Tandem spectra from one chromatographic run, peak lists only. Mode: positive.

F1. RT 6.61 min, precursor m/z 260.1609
104.0448  4
107.0835  4
129.0567  3
131.0558  3
147.0640  6
159.0547  3
172.0728  3
173.0776  3
175.0616  43
176.0683  5
184.0728  4
186.0550  7
188.0724  5
189.0790  3
198.1003  4
243.9883  3
258.1499  5
260.1643  100

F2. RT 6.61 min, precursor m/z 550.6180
172.0728  19
173.8835  18
192.1061  15
194.1523  13
199.0949  16
209.1941  27
238.1395  27
270.1110  17
297.3279  17
298.3458  100
314.0575  15
323.2281  13
377.4602  14
412.2062  13
453.3817  15
511.2682  13
546.4138  15
547.3528  14

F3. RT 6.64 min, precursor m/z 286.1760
119.0695  6
146.0579  16
147.0660  28
159.0633  10
174.0530  7
175.0647  100
176.0647  12
184.0788  8
185.0773  5
186.0551  97
187.0582  15
188.0701  40
189.0702  11
200.0704  11
201.0773  6
203.1082  6
240.1350  5
273.2207  9

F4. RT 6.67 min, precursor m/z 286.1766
146.0606  8
147.0669  4
159.0672  3
160.0737  6
162.0556  7
166.0724  3
174.0771  3
175.0618  51
176.0673  3
182.0547  3
184.0728  6
186.0542  47
187.0542  14
188.0723  9
189.0744  4
200.0763  4
202.0834  4
286.1803  100

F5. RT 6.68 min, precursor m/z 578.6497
270.2053  88
271.1806  76
280.9234  97
289.1883  64
298.3541  58
327.3898  73
353.1347  88
397.7504  100
406.3261  58
575.4103  76
576.4205  64

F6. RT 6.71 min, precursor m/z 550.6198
229.1608  4
257.1646  3
276.1364  4
296.3289  6
298.3587  11
299.3408  4
317.0467  5
320.2782  5
338.3794  4
409.2866  3
425.2095  4
481.2818  3
491.2613  3
511.2920  9
512.3229  3
519.3129  4
547.4708  3
550.6260  100

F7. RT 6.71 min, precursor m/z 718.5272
112.1213  8
135.1072  6
239.2475  9
258.1468  7
260.1698  23
266.2588  7
272.1997  8
313.2757  12
330.8820  7
339.2946  8
408.1268  8
561.3092  7
577.5176  100
578.5191  50
579.5312  25
580.5137  8
675.2712  10
676.2706  9

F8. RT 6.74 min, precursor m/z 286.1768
146.0595  18
147.0629  16
158.0638  5
159.0590  5
162.0554  4
170.0717  4
174.0515  19
175.0615  52
176.0832  4
186.0537  88
187.0508  14
188.0713  23
189.0755  10
198.0899  7
201.0783  4
213.1583  5
244.1374  4
286.1800  100

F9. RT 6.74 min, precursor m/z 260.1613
131.0848  5
133.0553  3
146.0520  8
147.0711  11
159.0676  7
160.0655  3
162.0554  3
173.0827  3
174.0768  4
175.0613  38
176.0723  7
186.0549  7
188.0737  13
189.0745  4
190.0793  3
198.1245  3
242.1047  4
260.1631  100

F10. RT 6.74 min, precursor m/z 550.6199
115.9601  5
130.1669  5
249.0118  4
298.3446  11
299.3566  6
316.2185  4
350.9339  3
359.3301  3
363.0855  5
379.1956  4
388.3107  5
417.9587  4
507.3550  3
509.4246  6
518.5430  7
550.6249  100

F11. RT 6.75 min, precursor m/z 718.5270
87.0403  7
95.0793  8
155.1364  10
162.9981  8
165.1535  7
260.1603  34
261.1746  8
265.2455  9
282.2850  13
311.2958  7
313.2783  10
339.2878  9
371.1537  8
385.2394  12
408.1266  7
577.5151  100
578.5189  87
579.5288  15

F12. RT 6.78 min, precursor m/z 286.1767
132.0425  5
146.0610  10
158.0577  11
159.0663  11
160.0734  4
174.0575  8
175.0635  78
176.0645  8
184.0739  18
185.0857  5
186.0542  65
187.0550  17
188.0732  20
200.0724  9
202.0859  8
228.1347  5
274.9193  6
286.1805  100

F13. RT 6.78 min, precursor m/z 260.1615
118.0699  7
130.0650  4
133.9685  3
144.0681  3
146.0608  5
147.0692  10
158.0636  3
159.0582  4
160.0331  3
162.0472  3
163.0631  3
175.0624  34
176.0645  7
186.0555  3
188.0740  4
200.0761  4
258.1579  5
260.1637  100

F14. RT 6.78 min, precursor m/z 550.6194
175.0620  2
191.1704  2
211.9593  2
220.1192  3
221.1512  5
228.9730  3
246.1232  2
267.8004  3
286.1823  2
288.1806  3
298.3482  11
314.2152  2
343.2033  3
406.1071  3
489.3411  4
509.3919  2
511.4404  2
550.6248  100

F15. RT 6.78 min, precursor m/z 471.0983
116.0480  22
128.1385  13
172.1153  100
173.1227  5
203.1805  10
208.0797  7
213.1581  12
246.2032  9
275.1730  7
286.0254  10
314.3056  10
337.0904  11
430.2843  14
468.3780  8
469.3064  6
471.0930  9

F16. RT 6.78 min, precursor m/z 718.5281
95.0854  23
168.0164  11
196.1108  10
247.2391  10
260.1705  10
265.2509  33
276.2631  12
282.2706  31
321.2595  14
385.2392  10
407.1389  28
409.1313  10
577.5152  100
578.5125  44
579.5271  28
661.6424  10
675.2651  20
676.2818  11

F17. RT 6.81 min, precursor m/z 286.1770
146.0574  16
159.0682  6
162.0504  4
174.0514  10
175.0623  67
186.0559  61
187.0621  5
188.0687  13
198.0885  5
199.0889  4
200.0693  8
201.0759  11
202.0789  7
204.0992  4
214.0898  7
229.0984  4
240.2334  4
286.1790  100

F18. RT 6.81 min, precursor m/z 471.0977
128.0520  9
128.1458  11
131.0774  11
172.1138  100
173.1239  8
186.0930  13
198.0975  9
241.1883  10
259.0485  9
286.0290  22
288.0400  7
302.1310  10
302.2085  7
312.2635  9
317.2846  12
343.3332  12
429.7820  11
468.4158  8

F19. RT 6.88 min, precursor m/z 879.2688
116.0513  7
172.1155  27
286.0361  5
471.1039  100
472.1058  20
473.1010  36
474.1024  10
475.0930  4

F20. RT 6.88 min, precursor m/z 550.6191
227.1250  3
229.1564  3
260.1782  3
272.1573  3
279.1524  2
288.2023  2
296.3504  2
298.3460  11
299.3526  4
331.9957  2
335.0222  2
349.3593  2
495.3237  3
520.1260  4
529.5446  2
547.4633  2
548.8593  5
550.6217  100

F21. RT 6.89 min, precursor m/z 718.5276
81.0688  13
96.0888  5
110.1055  6
135.1145  5
163.1445  6
181.1611  5
240.2488  6
282.2764  11
313.2668  8
339.2831  9
359.3058  6
373.3471  8
547.2924  5
575.4866  6
577.5161  100
578.5193  39
579.5234  13
675.2546  6

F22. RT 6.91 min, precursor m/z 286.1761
69.0670  4
128.0521  4
146.0598  18
147.0664  15
159.0689  17
174.0600  5
175.0630  64
176.0626  4
184.0744  6
186.0555  65
187.0635  9
188.0664  25
198.0856  4
200.0744  9
202.0898  9
240.1304  4
284.2048  6
286.1783  100

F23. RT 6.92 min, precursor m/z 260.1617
105.0288  4
116.9782  3
121.1021  3
130.0651  5
146.0600  4
147.0675  18
159.0697  9
175.0618  42
176.0687  17
177.0666  2
184.9818  2
186.0522  11
187.0638  3
188.0690  8
203.0899  3
214.0806  4
258.1557  6
260.1653  100

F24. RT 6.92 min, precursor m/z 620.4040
113.0613  10
144.0753  26
177.1090  15
212.1080  13
244.2670  14
274.1802  10
283.2571  10
288.1891  10
352.2846  9
375.2095  9
481.2536  11
545.9218  13
577.4612  10
580.3291  9
613.3386  11
617.5444  8
618.3687  8
620.4125  100

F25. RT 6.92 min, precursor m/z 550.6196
120.0731  3
176.9818  2
209.1294  2
239.1236  2
286.1889  4
289.2206  2
295.1530  2
298.3466  9
299.3456  4
300.3722  3
303.2291  2
325.0525  2
353.2304  3
360.9390  2
506.3793  2
547.4121  3
548.4456  4
550.6265  100

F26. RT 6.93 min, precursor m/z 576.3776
113.0613  46
116.0151  82
147.1132  45
177.1090  40
243.9781  49
260.1579  46
324.3863  52
326.3797  73
327.1935  37
327.3781  45
347.1680  37
391.1924  42
399.3153  36
431.1843  58
503.4718  37
515.3548  45
537.3134  100
573.4246  39

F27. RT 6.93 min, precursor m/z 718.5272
81.0689  7
85.0977  5
111.1111  8
113.0884  8
125.1261  6
239.2365  8
240.2391  5
265.2511  10
271.1804  6
282.2823  11
339.2858  15
340.2813  13
382.9784  5
444.2664  6
462.2873  5
577.5167  100
578.5204  47
579.5262  12

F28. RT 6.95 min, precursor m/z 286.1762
132.0794  17
146.0608  13
147.0663  14
159.0673  14
162.0557  18
171.2211  9
174.0553  18
175.0627  46
184.0677  15
186.0527  100
187.0534  22
188.0729  58
200.0676  9
201.0748  11
202.0832  11
214.0940  13
245.1747  9
284.2944  17

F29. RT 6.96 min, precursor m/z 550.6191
89.0560  6
144.0755  4
166.0972  5
177.1008  6
181.0844  5
229.1472  5
296.3430  4
297.3314  4
298.3511  10
327.1710  5
388.3741  4
413.9555  7
484.3355  4
513.2595  6
531.3074  7
535.2818  7
548.2783  5
550.6263  100

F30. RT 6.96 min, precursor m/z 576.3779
147.1232  8
218.0159  7
242.9939  8
243.1230  10
298.3296  6
301.1575  10
313.0871  6
332.1242  8
377.3243  7
445.1917  8
457.9401  6
488.0600  8
490.2169  6
515.3701  11
537.3107  6
538.3240  7
573.4151  9
576.3821  100

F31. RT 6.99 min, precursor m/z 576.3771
116.0153  4
203.1084  5
259.0389  7
262.0020  7
298.3545  4
305.1529  4
315.1772  5
316.0945  5
326.3731  7
334.7898  8
346.1746  7
371.1591  6
386.8684  7
397.2553  4
403.1938  5
445.1915  6
537.3087  7
576.3832  100

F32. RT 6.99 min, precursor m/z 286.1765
71.0840  13
106.0833  16
121.0462  14
146.0603  22
148.0691  17
159.0669  14
175.0631  100
176.0675  29
184.0763  14
185.0862  12
186.0551  37
187.0465  12
188.0727  34
200.0749  15
202.0832  11
212.0992  15
239.1540  12
284.3091  11

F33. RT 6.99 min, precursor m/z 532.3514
107.0506  80
167.1092  100
223.1279  93
274.1491  87
321.1462  90
329.2266  80
333.2113  80
461.1103  97
529.4155  67
530.3925  53

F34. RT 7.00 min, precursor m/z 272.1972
130.0654  5
146.0640  6
159.0688  47
160.0622  5
168.0747  7
172.0742  40
173.0778  7
175.0625  9
181.0844  7
184.0760  20
185.0835  30
186.0935  17
188.0901  10
202.0832  7
226.1276  6
234.9048  8
270.1949  28
272.2003  100

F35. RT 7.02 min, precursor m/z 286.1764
146.0595  9
147.0693  10
159.0647  9
174.0483  4
175.0637  55
176.0707  15
185.9755  4
186.0555  71
187.0609  11
188.0712  11
189.0766  9
198.0894  5
200.0714  9
201.0736  4
202.0850  6
214.0790  4
270.1894  4
286.1802  100

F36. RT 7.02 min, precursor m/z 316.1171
123.0741  16
146.0656  16
147.0669  11
149.1380  12
160.0736  10
163.0942  11
175.0652  48
184.0680  11
188.0682  22
202.0919  15
217.0191  10
260.0581  27
261.0612  15
262.0665  12
300.2226  19
313.1882  11
314.2122  100
316.1133  20

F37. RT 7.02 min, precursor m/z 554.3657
85.1007  7
195.0681  8
229.1572  6
268.2389  6
277.1435  5
287.1863  7
299.3525  13
313.1768  16
337.3131  5
345.2496  7
424.8414  5
472.3737  5
510.3892  6
513.4899  5
536.5944  9
550.6343  47
551.6273  100
552.6349  28

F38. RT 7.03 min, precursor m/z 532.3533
107.0834  11
109.0979  12
163.1302  11
172.1220  11
193.1942  8
211.0992  11
223.1275  11
242.1398  8
279.1420  13
286.1826  10
341.3051  9
343.2509  8
419.4197  8
468.4613  8
488.1720  8
492.4344  12
530.4335  10
532.3608  100

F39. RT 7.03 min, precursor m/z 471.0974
109.0979  7
116.0494  34
118.0522  9
172.1155  100
174.1105  9
186.0932  7
220.0249  7
220.1667  8
242.1199  6
257.1543  7
275.2790  7
286.0209  12
311.2900  8
314.2155  8
418.2631  10
427.2943  8
428.3376  8
454.3739  8

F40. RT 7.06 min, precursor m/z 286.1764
146.0586  7
147.0655  7
158.0617  5
159.0750  4
172.0732  6
173.0355  4
174.0509  10
175.0644  54
176.0687  16
186.0556  61
187.0549  6
188.0692  21
189.0786  4
201.0773  10
202.0755  5
203.0988  3
247.2344  3
286.1787  100

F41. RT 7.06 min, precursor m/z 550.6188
145.0484  2
261.2176  2
270.2048  2
274.1799  2
286.1700  3
296.1338  2
298.3479  18
299.3502  3
313.1938  2
335.2088  2
343.3332  2
366.1524  2
375.3943  2
376.0491  3
380.1516  2
523.4310  3
547.9032  2
550.6265  100

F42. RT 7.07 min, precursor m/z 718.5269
95.0854  7
111.1177  7
121.1019  11
123.1119  7
153.1578  6
163.1526  6
219.2123  7
239.2368  6
247.2392  7
260.1649  14
265.1860  8
266.2531  7
282.2790  13
308.2834  7
339.2929  16
577.5178  100
578.5163  33
642.4853  7

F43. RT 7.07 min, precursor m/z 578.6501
96.0450  5
102.0646  9
151.1137  6
192.0616  5
264.0687  6
296.3203  7
321.1909  8
326.3726  12
439.9771  7
447.1861  4
447.3074  4
478.4047  5
521.3622  6
521.4932  5
535.3352  5
537.3118  3
576.3870  11
578.6566  100

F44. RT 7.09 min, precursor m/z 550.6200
115.9600  1
145.0715  2
186.0930  2
229.1564  4
263.1684  2
292.1873  2
298.3465  11
299.3490  4
313.1733  3
313.9667  2
331.1715  2
333.2046  2
364.2644  1
441.9850  2
525.2994  2
547.3818  3
548.6053  2
550.6254  100

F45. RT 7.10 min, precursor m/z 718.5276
85.1007  6
95.0854  6
96.0950  10
110.1055  6
121.1020  9
149.1301  7
173.0186  7
221.2176  8
257.2460  6
260.1679  6
265.2541  22
282.2735  11
308.2867  10
313.2823  6
577.5178  100
578.5258  19
579.5221  9
586.8729  9

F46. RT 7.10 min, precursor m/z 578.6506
137.1149  2
289.2095  4
298.3457  11
326.3787  8
349.4189  3
362.1750  2
379.1581  3
424.3944  3
435.4165  3
439.3356  2
510.3455  3
529.5299  5
535.3360  2
537.3914  3
551.0566  3
555.0139  3
575.4056  3
578.6585  100

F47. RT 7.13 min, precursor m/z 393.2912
149.0225  100
150.0267  13
203.1898  5
204.1449  4
232.2158  5
259.0897  4
281.1690  5
282.1853  4
373.2981  4
391.2932  4

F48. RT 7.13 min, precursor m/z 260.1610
140.0564  3
146.0577  5
147.0691  9
148.0705  8
159.0739  5
161.0508  4
172.0824  4
175.0612  47
176.0650  10
186.0563  9
187.0508  3
188.0690  6
190.0881  3
201.0783  7
202.0828  4
242.1496  3
258.1497  7
260.1635  100

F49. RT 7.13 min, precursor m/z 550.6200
133.9686  2
202.1009  2
244.1374  1
254.2493  1
288.1968  1
291.1642  1
296.3315  1
298.3499  13
299.3485  6
316.2185  1
381.2464  1
386.3412  1
437.2275  1
479.2699  1
481.2675  1
513.4031  1
548.6105  2
550.6263  100

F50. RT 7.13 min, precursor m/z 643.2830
155.0650  4
158.0558  6
176.1433  4
182.0976  6
187.1467  5
214.1646  4
228.2793  4
250.1900  4
255.2361  4
258.1466  4
275.1837  5
283.2632  8
287.1754  4
307.8193  4
393.3006  4
428.2377  6
582.4192  6
643.2912  100

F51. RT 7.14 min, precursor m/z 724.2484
191.1353  4
260.1631  3
319.1462  4
333.0310  5
359.0488  8
361.0401  6
399.0770  5
415.1028  5
549.2180  4
611.1339  4
627.1673  8
667.1948  13
669.2025  5
683.2320  100
684.2343  22
685.2305  32
686.2360  9
722.3429  3

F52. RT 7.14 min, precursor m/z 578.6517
186.1018  2
208.0522  2
211.0603  2
282.1746  2
282.2709  3
286.1825  2
295.3010  2
298.3424  11
326.2142  2
326.3811  10
407.4444  2
457.2848  2
461.7802  2
467.3306  2
489.3697  2
537.4008  2
576.3948  4
578.6566  100

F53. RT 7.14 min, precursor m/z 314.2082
121.0459  6
144.0829  5
146.0681  6
147.0668  12
159.0751  5
172.0642  8
173.0858  7
175.0642  35
176.0756  8
181.0926  5
188.0722  32
189.0700  11
226.1175  6
298.1227  8
300.1291  6
312.2009  12
312.3609  9
314.2084  100

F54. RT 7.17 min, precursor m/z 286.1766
95.0482  6
129.0566  5
140.9857  6
146.0620  23
147.0680  18
159.0705  14
162.0544  9
174.0599  5
175.0631  100
186.0550  75
188.0667  41
190.0704  6
198.0886  7
200.0691  17
201.0757  8
202.0918  7
214.9861  6
273.1467  7

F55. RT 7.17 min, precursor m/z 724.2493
241.1962  7
260.1577  6
263.0781  4
269.2628  4
333.0464  4
359.0501  9
399.0778  5
401.0662  4
415.1187  11
667.2054  26
668.2146  4
669.1823  6
683.2304  100
684.2366  27
685.2241  38
686.2275  10
721.3503  4
722.3635  11

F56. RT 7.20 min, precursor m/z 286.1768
146.0609  12
147.0657  5
158.0594  4
159.0673  4
174.0565  7
175.0614  47
176.0702  4
186.0544  76
187.0655  4
188.0675  20
189.0754  7
198.0885  4
200.0759  7
201.0719  4
202.0876  3
228.1284  3
241.9412  3
286.1801  100

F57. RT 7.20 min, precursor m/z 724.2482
261.1765  9
288.2023  7
303.3065  7
333.0301  20
338.3438  9
349.0734  7
381.0798  7
397.0891  11
399.0705  11
415.1017  9
579.5499  9
628.1729  7
629.1775  11
667.1918  18
683.2344  100
684.2255  22
685.2318  69
686.2194  22

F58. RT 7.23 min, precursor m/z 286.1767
119.0692  4
132.0862  4
146.0606  19
147.0624  15
158.0554  9
162.0470  5
172.0765  7
174.0598  5
175.0620  100
176.0667  13
184.0746  6
186.0531  83
187.0609  12
188.0654  16
198.0882  10
200.0748  11
201.0751  7
202.0839  18

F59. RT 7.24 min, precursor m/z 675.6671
83.0828  8
109.0999  3
114.0936  3
142.1237  3
149.1322  3
156.1335  3
163.1460  4
170.1517  4
226.2161  6
240.2320  7
254.2534  3
268.2618  4
296.2979  5
303.3025  11
321.3161  24
322.3158  9
338.3404  100
339.3446  17

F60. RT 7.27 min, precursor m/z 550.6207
122.0930  1
149.1223  2
155.1364  1
161.1317  1
211.1290  1
214.1738  1
244.2668  2
295.1037  1
298.3448  13
299.3535  3
300.3209  2
316.3204  1
335.2673  1
379.1706  1
453.3132  2
509.3080  1
510.3123  1
550.6259  100

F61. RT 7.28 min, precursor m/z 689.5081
177.1089  31
205.1844  36
255.2360  24
260.1741  44
282.1959  24
286.1811  100
309.2859  21
425.3274  33
429.3198  19
433.2911  29
437.2140  31
552.5090  20
630.3453  20
646.5149  19
686.4459  16
687.6006  21

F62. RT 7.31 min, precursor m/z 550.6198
130.1601  6
214.1373  5
227.0971  6
250.0195  5
269.0338  6
273.1267  5
288.2017  15
296.3364  6
298.3464  100
319.1166  5
343.9491  8
418.0124  7
509.3154  24
510.3239  15
519.1837  6
548.2047  5
548.3891  5
548.6106  7

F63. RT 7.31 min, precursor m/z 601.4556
162.1047  2
177.1266  2
211.0796  2
225.1104  2
260.1676  10
261.1583  2
262.1674  2
286.0434  2
288.2035  3
314.2278  2
316.2196  2
377.2508  3
492.2946  3
561.4770  2
583.5294  2
598.4083  2
599.4185  3
601.4645  100

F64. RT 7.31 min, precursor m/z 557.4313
111.1048  30
119.0907  26
123.1169  26
246.1543  35
261.2600  29
263.1281  33
288.1978  100
289.1999  40
299.1372  22
300.1633  23
302.1655  26
322.2098  22
369.3567  22
375.2108  22
444.8055  38
554.3857  40
554.8510  25
555.4637  21

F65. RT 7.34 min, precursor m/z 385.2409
102.0120  36
118.9734  10
160.9953  66
161.9989  7
162.9901  7
231.1006  3
273.1209  100
274.1202  18
275.1142  10
276.1171  2
385.2458  35

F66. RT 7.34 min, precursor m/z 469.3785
116.0533  24
172.1124  100
173.1237  18
174.1264  11
178.1118  8
217.0007  8
267.0923  6
270.2476  7
286.0328  16
317.2855  7
346.1509  8
352.0819  9
415.3445  8
432.4832  6
436.4025  7
466.7954  4
467.3642  13
467.5199  7

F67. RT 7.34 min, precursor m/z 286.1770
146.0555  5
147.0674  8
159.0664  10
172.0813  4
175.0622  55
176.0675  4
183.0712  4
184.0790  3
186.0556  61
187.0578  8
188.0681  10
189.0768  5
198.0880  8
200.0745  10
202.0921  8
245.1249  3
268.1724  3
286.1810  100

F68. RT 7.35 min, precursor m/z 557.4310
158.1122  34
162.0477  29
197.0319  37
229.1570  34
255.2265  27
258.1472  27
288.1986  100
289.1887  28
328.2327  28
457.3267  33
458.1313  43
471.2116  28
513.4330  29
553.6347  29
554.4365  58
554.8748  53
555.2557  28
555.4823  29

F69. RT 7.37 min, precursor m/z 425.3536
160.0738  2
187.1470  1
199.0411  2
221.0854  1
223.0516  2
289.1018  1
313.2675  1
322.0033  2
332.3333  2
352.2373  1
357.1350  2
391.2565  2
407.2918  7
408.2949  2
409.2999  1
422.3494  2
423.3273  28
425.3597  100

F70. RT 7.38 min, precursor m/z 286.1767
130.0799  5
146.0597  18
147.0685  7
159.0643  16
175.0624  100
176.0628  6
186.0551  80
187.0605  9
188.0702  33
189.0774  20
194.0992  6
198.0939  9
200.0695  15
201.0786  12
202.0848  12
203.0902  8
284.2010  6
284.3350  7

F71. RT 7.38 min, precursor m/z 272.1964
129.0713  10
145.0565  7
146.0639  11
156.0829  6
159.0680  72
160.0686  13
161.0430  7
172.0753  21
173.0747  21
174.0691  6
175.0613  14
184.0744  60
185.0826  31
186.0906  26
187.0947  9
189.0703  7
198.0890  7
270.1867  100

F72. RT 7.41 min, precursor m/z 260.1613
119.0697  4
130.0726  4
133.0556  4
144.0450  3
146.0599  6
147.0643  11
159.0712  8
162.0522  5
170.0638  3
172.0899  4
175.0630  91
176.0627  11
186.0885  8
187.0512  3
188.0717  12
245.1748  3
258.1442  13
260.1628  100

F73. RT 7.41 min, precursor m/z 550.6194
130.1599  41
152.0716  10
183.1488  9
187.1559  10
265.1582  9
282.2822  9
296.3255  12
298.3430  100
299.3499  42
301.7773  13
328.1865  11
344.2797  10
465.2394  11
511.4274  9
519.4444  10
547.3781  14
547.8315  15
548.3495  19

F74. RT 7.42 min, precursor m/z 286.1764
131.0705  9
132.0476  7
146.0611  19
147.0685  10
159.0698  6
174.0548  10
175.0622  63
176.0647  11
186.0553  100
187.0555  10
188.0686  31
198.0946  6
202.0790  11
212.1084  7
214.8185  6
240.2422  7
284.2132  8
284.3285  6

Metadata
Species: Pseudomonas aeruginosa
Acquired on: microTOF LC
Preparation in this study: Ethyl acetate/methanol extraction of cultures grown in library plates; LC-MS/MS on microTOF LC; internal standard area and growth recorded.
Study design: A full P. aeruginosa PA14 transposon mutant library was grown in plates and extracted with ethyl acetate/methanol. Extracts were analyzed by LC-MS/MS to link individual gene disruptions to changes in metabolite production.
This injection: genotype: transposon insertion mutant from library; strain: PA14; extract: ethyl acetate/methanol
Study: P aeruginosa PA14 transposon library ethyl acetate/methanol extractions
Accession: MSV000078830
